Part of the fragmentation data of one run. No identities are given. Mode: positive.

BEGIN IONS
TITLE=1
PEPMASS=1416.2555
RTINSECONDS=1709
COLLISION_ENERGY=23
202.0890 100
206.1458 46
371.7622 52
397.8980 48
418.1184 52
759.5046 54
779.9257 53
1016.4580 54
1219.5829 55
END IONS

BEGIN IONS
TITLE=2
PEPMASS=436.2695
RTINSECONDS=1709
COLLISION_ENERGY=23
50.0295 68
88.9783 100
291.2972 79
358.3075 75
362.8123 81
388.7109 81
END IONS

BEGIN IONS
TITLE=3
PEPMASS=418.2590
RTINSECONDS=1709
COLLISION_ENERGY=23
88.9782 87
139.0196 82
214.9839 72
224.0676 87
228.9636 100
247.1368 80
END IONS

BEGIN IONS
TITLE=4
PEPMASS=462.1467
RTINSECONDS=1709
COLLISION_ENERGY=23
50.8022 69
52.7648 81
57.8376 73
81.9625 84
84.6081 73
89.2176 70
115.8737 100
136.2357 67
303.7226 75
311.5080 82
END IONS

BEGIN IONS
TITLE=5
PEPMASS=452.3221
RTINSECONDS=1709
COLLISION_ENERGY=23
167.8556 97
182.0636 96
294.2960 100
312.2361 94
END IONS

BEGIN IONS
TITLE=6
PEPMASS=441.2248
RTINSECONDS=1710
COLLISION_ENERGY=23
182.0168 4
306.8685 4
379.8530 4
441.2244 100
END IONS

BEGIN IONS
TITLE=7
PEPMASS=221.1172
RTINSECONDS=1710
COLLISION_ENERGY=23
51.1586 8
54.5827 9
56.3660 7
66.6356 8
74.3628 8
77.8092 9
89.4133 8
90.9768 20
114.2726 8
114.5931 8
122.1814 8
123.9864 9
128.6636 7
221.1170 100
END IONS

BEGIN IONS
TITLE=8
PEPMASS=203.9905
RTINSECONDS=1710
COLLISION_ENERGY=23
57.0434 13
124.8621 15
147.0587 15
203.9904 100
END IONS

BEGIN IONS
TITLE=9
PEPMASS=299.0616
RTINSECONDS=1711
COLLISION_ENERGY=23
68.9686 18
81.0410 16
152.9995 18
176.8795 16
228.9660 100
232.2865 18
262.2810 17
263.3319 15
END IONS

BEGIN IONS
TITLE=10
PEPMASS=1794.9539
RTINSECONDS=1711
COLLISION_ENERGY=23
153.4372 57
175.4215 60
202.0892 100
219.5733 62
220.7771 62
242.5508 73
257.3772 67
275.7505 62
324.8091 77
370.7887 62
402.6145 66
END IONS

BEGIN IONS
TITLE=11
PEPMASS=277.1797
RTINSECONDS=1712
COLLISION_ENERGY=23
59.0265 9
139.1629 12
228.9626 29
277.1797 100
END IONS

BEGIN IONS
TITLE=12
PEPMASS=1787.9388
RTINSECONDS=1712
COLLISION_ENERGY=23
150.8562 84
235.5413 96
263.4683 100
299.4360 89
374.3531 89
432.4205 99
556.0529 83
860.7906 91
END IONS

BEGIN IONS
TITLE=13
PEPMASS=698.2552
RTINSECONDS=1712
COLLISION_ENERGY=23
102.8592 51
202.0893 100
228.9599 68
281.0543 45
355.2647 46
361.0596 41
369.1223 49
452.2933 44
592.0162 48
END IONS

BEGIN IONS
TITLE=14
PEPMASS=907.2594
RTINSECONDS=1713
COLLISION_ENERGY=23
104.3170 43
126.5181 42
169.2695 44
202.3123 41
228.9664 100
287.5033 45
539.1409 45
END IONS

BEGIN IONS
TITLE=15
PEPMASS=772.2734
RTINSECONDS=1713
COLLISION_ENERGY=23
80.9479 72
202.0893 100
228.9704 63
257.1323 49
429.8517 54
558.5884 51
END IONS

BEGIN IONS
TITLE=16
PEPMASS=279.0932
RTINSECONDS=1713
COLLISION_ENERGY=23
76.0142 5
157.0863 6
190.7979 5
202.0893 11
279.0930 100
END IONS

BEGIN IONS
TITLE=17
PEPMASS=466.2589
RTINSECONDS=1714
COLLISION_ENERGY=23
154.0210 77
357.1355 88
370.8738 91
462.7353 100
END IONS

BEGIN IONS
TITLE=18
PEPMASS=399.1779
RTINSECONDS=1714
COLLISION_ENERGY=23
58.0045 2
96.0832 2
131.1002 2
228.9637 3
294.9247 2
399.1775 100
END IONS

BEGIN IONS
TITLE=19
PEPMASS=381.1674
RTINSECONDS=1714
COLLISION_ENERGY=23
56.8852 6
110.3685 5
111.7798 5
191.9152 6
197.1150 6
244.6874 5
257.4182 6
381.1671 100
END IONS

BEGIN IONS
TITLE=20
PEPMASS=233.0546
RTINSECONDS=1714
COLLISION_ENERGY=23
82.0457 18
88.9782 23
186.0146 15
202.0893 27
228.9615 76
228.9767 31
233.0544 100
END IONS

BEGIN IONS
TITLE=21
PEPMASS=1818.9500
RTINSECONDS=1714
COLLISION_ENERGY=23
190.5022 53
196.9549 47
202.0892 100
309.7859 51
398.6662 52
499.5188 54
538.1848 51
538.2354 56
731.6694 50
1477.2622 55
1799.1919 66
END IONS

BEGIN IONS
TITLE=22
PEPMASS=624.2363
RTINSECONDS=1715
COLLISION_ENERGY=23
135.8967 53
138.0232 59
202.0893 100
295.0159 63
295.0367 56
296.7911 53
597.5524 62
614.0009 61
END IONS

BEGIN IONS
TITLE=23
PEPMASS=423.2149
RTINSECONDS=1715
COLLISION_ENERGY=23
88.5088 10
103.4701 9
109.2912 8
115.5725 10
125.6025 9
202.3764 9
228.9656 49
241.4589 9
423.2140 100
END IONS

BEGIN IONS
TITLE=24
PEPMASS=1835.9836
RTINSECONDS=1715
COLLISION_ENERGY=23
601.6345 82
723.9350 87
1814.8130 100
END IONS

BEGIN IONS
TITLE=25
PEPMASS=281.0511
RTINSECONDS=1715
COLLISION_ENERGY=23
61.0013 35
65.9067 35
221.7788 31
281.0521 100
END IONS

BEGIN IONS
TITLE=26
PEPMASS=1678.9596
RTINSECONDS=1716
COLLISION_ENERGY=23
157.2842 54
202.0658 100
205.6067 48
267.6636 43
293.2924 44
556.4396 46
669.5764 55
716.5096 46
END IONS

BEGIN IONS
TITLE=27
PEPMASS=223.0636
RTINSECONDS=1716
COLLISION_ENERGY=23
64.6003 27
83.1565 24
93.2523 25
101.1829 22
135.5739 26
145.1613 26
159.4218 22
187.3084 25
223.0635 100
END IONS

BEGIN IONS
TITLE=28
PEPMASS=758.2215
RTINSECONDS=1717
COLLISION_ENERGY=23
88.9782 9
149.0450 15
221.0848 17
225.0432 9
228.9656 13
239.0953 18
281.0503 27
299.0616 100
341.0182 12
355.0698 43
359.0275 33
415.0362 41
429.0881 45
503.1069 43
END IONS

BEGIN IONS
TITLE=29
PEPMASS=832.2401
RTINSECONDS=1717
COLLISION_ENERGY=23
99.0272 8
221.0847 15
228.9624 11
281.0525 13
285.9406 7
286.9792 7
299.0625 24
299.3283 7
355.0697 100
415.0370 10
429.0891 19
503.1055 8
624.3988 8
635.4102 8
END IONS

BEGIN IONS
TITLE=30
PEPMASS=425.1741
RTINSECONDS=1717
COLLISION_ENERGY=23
51.9303 39
71.9362 36
77.9302 40
91.9372 38
202.0893 77
313.8345 35
360.2554 36
401.8495 41
425.1736 100
END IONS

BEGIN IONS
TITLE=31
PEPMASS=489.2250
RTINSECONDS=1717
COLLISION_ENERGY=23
82.8715 7
207.0524 7
228.9620 9
319.9992 7
489.2252 100
END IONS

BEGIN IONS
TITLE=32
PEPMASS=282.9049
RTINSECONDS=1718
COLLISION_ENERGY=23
202.0893 100
252.2791 55
268.9205 53
END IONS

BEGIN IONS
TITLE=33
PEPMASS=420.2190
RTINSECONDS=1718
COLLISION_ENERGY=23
90.9315 51
202.0892 100
215.2447 50
338.7620 52
END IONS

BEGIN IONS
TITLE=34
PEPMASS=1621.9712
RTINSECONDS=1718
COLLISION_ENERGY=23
168.2996 89
218.7606 76
228.9635 87
238.7374 82
242.5846 74
256.9150 79
295.6561 92
799.7759 91
925.2705 81
1351.2079 100
END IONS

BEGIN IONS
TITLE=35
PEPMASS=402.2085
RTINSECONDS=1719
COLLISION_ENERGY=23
82.9447 97
130.0633 100
156.0887 88
183.9802 94
END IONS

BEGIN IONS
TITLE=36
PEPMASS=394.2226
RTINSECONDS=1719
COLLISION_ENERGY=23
84.9365 46
154.0601 53
202.0894 100
228.9658 67
348.8720 62
363.9987 52
END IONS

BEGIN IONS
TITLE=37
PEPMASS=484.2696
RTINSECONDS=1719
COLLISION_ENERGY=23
126.0142 71
202.0895 100
242.9638 53
275.0367 63
315.9886 56
END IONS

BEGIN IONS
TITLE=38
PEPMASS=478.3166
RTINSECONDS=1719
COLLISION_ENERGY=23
84.0452 54
130.0248 66
137.8377 50
145.9569 53
202.0893 100
202.7650 59
247.7739 58
314.1956 47
334.8665 51
END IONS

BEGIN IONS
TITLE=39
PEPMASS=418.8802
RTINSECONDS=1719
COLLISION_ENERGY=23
56.0922 98
56.5617 91
69.1058 85
86.6785 96
186.7970 90
198.5864 90
228.9635 100
237.5464 99
411.3635 99
END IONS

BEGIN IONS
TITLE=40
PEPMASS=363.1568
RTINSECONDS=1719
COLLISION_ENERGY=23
189.9462 23
191.1353 22
202.0659 55
287.0974 26
358.8633 26
363.1568 100
END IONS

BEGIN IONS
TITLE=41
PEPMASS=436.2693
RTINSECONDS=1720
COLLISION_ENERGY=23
51.4315 89
57.3810 75
80.3601 100
82.1821 86
87.5063 89
88.1103 82
107.3194 85
130.6519 83
181.4314 81
283.0172 87
358.6996 82
END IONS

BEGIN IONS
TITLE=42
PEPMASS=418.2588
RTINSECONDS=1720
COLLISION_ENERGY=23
77.0237 89
183.8734 91
200.2145 100
323.3999 91
370.4351 94
END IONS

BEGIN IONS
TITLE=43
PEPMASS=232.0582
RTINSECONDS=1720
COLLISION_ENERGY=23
61.9066 16
69.0221 18
72.0257 19
175.9613 18
192.7867 21
202.0893 30
232.0585 100
END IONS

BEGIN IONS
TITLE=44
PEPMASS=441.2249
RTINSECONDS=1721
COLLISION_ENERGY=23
62.9984 4
202.0774 20
217.7622 4
441.2243 100
END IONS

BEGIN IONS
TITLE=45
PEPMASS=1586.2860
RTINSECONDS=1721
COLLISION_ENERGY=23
202.0779 100
219.8117 31
328.2053 28
374.0872 28
639.9612 27
992.3558 26
1165.2487 29
1239.0735 24
END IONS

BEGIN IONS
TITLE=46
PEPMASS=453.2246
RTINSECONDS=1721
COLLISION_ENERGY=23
62.9189 19
99.0723 18
164.1818 26
202.0779 100
295.0045 20
428.0383 17
453.2230 46
END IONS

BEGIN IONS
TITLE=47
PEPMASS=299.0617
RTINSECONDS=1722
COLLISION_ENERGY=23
202.0771 100
203.0833 15
207.2559 18
299.0616 19
END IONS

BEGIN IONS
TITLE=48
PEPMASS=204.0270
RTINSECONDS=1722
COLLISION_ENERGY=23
46.0269 12
104.0274 11
106.1088 14
197.1913 11
202.0777 81
204.0268 100
END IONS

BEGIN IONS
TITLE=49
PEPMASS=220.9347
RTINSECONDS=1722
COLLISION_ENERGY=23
90.9768 83
121.8538 18
202.0774 100
END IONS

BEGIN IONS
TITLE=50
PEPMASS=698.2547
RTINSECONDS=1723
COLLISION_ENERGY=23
76.0019 71
221.0846 100
228.9641 80
523.7098 62
END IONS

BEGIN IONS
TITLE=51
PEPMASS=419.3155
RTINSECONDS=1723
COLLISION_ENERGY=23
71.8840 84
82.8683 96
84.9742 84
98.9903 100
101.1054 81
110.8418 88
142.8586 77
END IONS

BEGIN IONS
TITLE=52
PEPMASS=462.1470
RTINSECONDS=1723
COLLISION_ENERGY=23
182.9101 83
186.0955 76
262.9752 81
275.3351 100
408.7633 93
END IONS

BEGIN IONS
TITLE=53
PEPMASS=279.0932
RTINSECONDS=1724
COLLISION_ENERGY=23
68.9023 7
116.8401 6
214.0930 5
228.9676 10
279.0932 100
END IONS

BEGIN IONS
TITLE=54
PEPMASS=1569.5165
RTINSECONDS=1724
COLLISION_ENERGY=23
151.6416 72
159.9173 72
164.3614 64
228.9628 100
239.6109 72
281.6153 70
344.8087 65
487.3095 66
719.3040 78
1347.5714 73
1478.5940 92
END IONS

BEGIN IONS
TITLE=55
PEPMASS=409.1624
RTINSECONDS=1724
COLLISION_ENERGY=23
202.0894 45
291.6923 22
296.7001 23
305.7205 19
409.1623 100
END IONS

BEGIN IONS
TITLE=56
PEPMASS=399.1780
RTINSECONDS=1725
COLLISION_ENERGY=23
50.6098 2
53.2647 2
59.1398 2
107.4412 2
217.0066 2
323.3334 2
399.1777 100
END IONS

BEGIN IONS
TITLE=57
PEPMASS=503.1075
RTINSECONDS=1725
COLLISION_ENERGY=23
70.0439 40
149.0446 51
218.2288 35
264.0052 31
265.1945 37
266.8954 33
281.0507 67
299.0618 100
343.7114 38
356.8206 44
415.0374 100
454.9195 35
END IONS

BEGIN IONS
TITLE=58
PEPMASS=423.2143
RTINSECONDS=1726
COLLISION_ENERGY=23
50.9963 10
118.0289 11
228.9696 16
337.9850 10
379.1744 10
388.7034 11
423.2151 100
END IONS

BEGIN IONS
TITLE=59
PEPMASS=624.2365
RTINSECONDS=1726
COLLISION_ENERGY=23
160.8327 88
218.1833 99
228.9588 100
294.0677 91
479.1845 94
520.8361 97
528.8587 79
END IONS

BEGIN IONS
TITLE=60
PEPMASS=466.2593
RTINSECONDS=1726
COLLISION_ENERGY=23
104.0924 95
359.0458 93
387.3849 100
425.2232 89
END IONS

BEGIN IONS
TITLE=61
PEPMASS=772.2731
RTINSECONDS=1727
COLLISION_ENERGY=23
80.9477 90
142.9414 100
228.9622 99
277.2216 77
END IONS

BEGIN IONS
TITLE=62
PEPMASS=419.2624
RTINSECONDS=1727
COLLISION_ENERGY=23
61.7733 100
70.0582 82
103.8281 93
114.6838 88
144.2787 89
193.8928 96
END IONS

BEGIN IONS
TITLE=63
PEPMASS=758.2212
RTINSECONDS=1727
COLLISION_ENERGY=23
149.0448 15
221.0837 26
225.0434 9
228.9711 9
239.0951 23
281.0504 45
295.1044 11
299.0618 100
341.0182 16
355.0704 41
359.0285 43
415.0364 39
429.0884 66
503.1070 58
END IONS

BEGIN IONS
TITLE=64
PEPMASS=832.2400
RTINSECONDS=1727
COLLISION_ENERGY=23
148.9829 8
221.0845 18
239.0955 13
257.8899 8
281.0518 14
299.0611 37
355.0704 100
370.2216 8
415.0375 20
429.0877 16
503.1046 10
607.8478 7
619.8994 8
END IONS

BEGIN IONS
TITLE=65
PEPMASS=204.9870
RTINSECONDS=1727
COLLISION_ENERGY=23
58.9370 9
71.0740 11
104.0375 10
179.1268 11
204.9867 100
END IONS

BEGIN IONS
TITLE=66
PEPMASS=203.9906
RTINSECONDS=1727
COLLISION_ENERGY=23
137.8541 16
189.1499 15
203.9908 100
END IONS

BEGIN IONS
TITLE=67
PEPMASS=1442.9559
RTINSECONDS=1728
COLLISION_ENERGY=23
236.0643 99
583.2753 84
1084.7209 96
1424.8427 100
END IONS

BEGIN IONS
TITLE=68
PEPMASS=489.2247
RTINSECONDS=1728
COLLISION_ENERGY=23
69.8947 5
149.9041 5
162.1386 5
202.0893 12
228.9705 6
327.0031 6
418.9956 7
489.2240 100
END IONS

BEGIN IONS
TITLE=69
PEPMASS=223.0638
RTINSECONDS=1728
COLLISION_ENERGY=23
50.9834 25
81.0397 19
91.9613 20
202.0894 44
223.0640 100
END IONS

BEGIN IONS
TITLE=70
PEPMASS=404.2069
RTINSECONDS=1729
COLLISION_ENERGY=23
113.9930 100
159.9580 94
188.8418 90
200.1189 81
367.1775 98
END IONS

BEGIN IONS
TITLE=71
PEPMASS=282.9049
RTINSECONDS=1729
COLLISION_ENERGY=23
81.0116 84
91.0537 96
100.0937 84
125.9494 100
136.1346 90
END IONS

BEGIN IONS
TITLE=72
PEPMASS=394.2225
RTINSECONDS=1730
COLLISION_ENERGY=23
61.0240 53
202.0894 100
298.3350 61
340.8122 61
383.7399 58
END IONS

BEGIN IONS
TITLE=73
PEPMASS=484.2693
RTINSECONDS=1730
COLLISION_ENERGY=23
82.9142 51
109.0016 49
160.1614 40
202.0894 100
367.2632 47
444.0116 46
471.0423 46
END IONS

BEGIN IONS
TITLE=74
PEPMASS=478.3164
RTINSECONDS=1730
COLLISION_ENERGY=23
59.0158 90
84.9338 88
228.9620 93
333.7942 96
335.8339 100
343.6550 82
381.2226 96
END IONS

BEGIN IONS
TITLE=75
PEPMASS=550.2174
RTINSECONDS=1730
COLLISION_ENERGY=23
104.0960 29
107.0750 32
168.1617 29
228.9716 100
264.1630 35
END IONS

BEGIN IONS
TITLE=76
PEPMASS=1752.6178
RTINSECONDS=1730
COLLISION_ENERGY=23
156.5846 71
180.2931 63
202.0891 100
259.7440 57
288.7209 53
368.2974 56
383.5916 59
547.9473 58
841.7448 62
1408.0483 63
1523.1136 77
END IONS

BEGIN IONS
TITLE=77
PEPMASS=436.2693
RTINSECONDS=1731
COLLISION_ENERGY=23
57.3507 72
60.0882 80
146.7774 78
251.6460 100
END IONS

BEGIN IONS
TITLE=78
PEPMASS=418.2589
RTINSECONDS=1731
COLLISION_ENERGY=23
57.2957 33
58.1030 32
59.3484 31
60.2408 29
60.8177 29
76.8270 39
153.5106 36
228.9566 52
228.9716 100
353.4954 30
367.2213 29
END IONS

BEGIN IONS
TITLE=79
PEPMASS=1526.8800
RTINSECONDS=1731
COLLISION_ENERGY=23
196.0842 99
228.9684 87
254.0581 89
289.0987 90
326.2293 77
327.6805 95
567.4345 83
588.0664 97
696.9487 100
785.9194 89
797.4490 100
920.1130 84
1303.6335 94
END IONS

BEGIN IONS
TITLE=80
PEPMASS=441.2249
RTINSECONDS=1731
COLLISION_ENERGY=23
93.0221 3
149.8220 3
153.1425 3
202.0892 6
228.9628 4
313.1087 4
345.8064 3
399.2312 3
441.2242 100
END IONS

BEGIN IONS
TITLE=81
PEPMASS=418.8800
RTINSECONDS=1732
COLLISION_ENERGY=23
152.0275 20
195.0833 17
202.0894 30
228.9659 100
253.0147 13
294.0908 15
END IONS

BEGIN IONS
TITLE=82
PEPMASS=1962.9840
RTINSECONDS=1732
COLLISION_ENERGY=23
352.4514 77
409.8286 97
553.1375 77
741.5250 95
969.5594 100
1030.7672 83
1047.1508 85
1286.8207 100
1302.9525 87
1332.8441 87
1535.1154 83
1748.3123 93
END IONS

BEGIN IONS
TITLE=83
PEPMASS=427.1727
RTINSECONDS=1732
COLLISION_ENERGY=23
68.9654 16
163.1744 23
228.9658 100
306.2612 20
341.9022 19
427.1732 85
END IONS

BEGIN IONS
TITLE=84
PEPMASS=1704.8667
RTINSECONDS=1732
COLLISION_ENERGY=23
154.9193 44
171.9660 44
184.6664 41
228.9700 100
348.1222 42
437.6162 44
534.7076 51
1046.5452 45
1110.0465 45
END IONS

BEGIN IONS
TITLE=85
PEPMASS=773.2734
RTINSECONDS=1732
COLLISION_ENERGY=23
116.1154 90
153.1544 93
609.7588 95
619.6116 100
END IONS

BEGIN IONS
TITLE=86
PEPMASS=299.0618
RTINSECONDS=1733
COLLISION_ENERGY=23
50.0020 55
95.9388 49
141.1017 57
141.8315 51
168.8893 45
202.0892 100
225.1282 60
232.9822 49
237.7584 51
END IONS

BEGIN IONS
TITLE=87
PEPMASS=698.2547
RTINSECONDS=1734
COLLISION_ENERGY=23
84.0760 26
99.9160 24
138.9461 24
148.1459 25
221.0849 50
228.9630 100
239.0949 29
362.8878 28
END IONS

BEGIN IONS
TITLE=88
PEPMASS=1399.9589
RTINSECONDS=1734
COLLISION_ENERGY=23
185.1678 17
202.0892 29
228.9659 100
379.9326 19
488.1381 18
640.9069 22
831.0389 20
END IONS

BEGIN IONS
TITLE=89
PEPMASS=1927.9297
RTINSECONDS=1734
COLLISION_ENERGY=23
205.6107 16
210.9801 19
228.9660 100
369.6113 16
END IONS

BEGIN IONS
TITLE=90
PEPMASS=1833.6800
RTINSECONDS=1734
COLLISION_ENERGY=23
377.2081 86
406.5222 86
572.2695 94
599.2542 100
1533.9618 97
END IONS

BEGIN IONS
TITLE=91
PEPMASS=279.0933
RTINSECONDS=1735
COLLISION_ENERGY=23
101.0735 6
122.1223 5
233.7704 6
279.0930 100
END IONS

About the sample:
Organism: Homo sapiens
Instrument: Thermo Orbitrap Exploris 240
Treatment: HCMV infection (TB40/E-GFP)
Material: cultured fibroblast cells
Time: 72 hours post infection
Strain: HFF-hTERT fibroblasts
Title: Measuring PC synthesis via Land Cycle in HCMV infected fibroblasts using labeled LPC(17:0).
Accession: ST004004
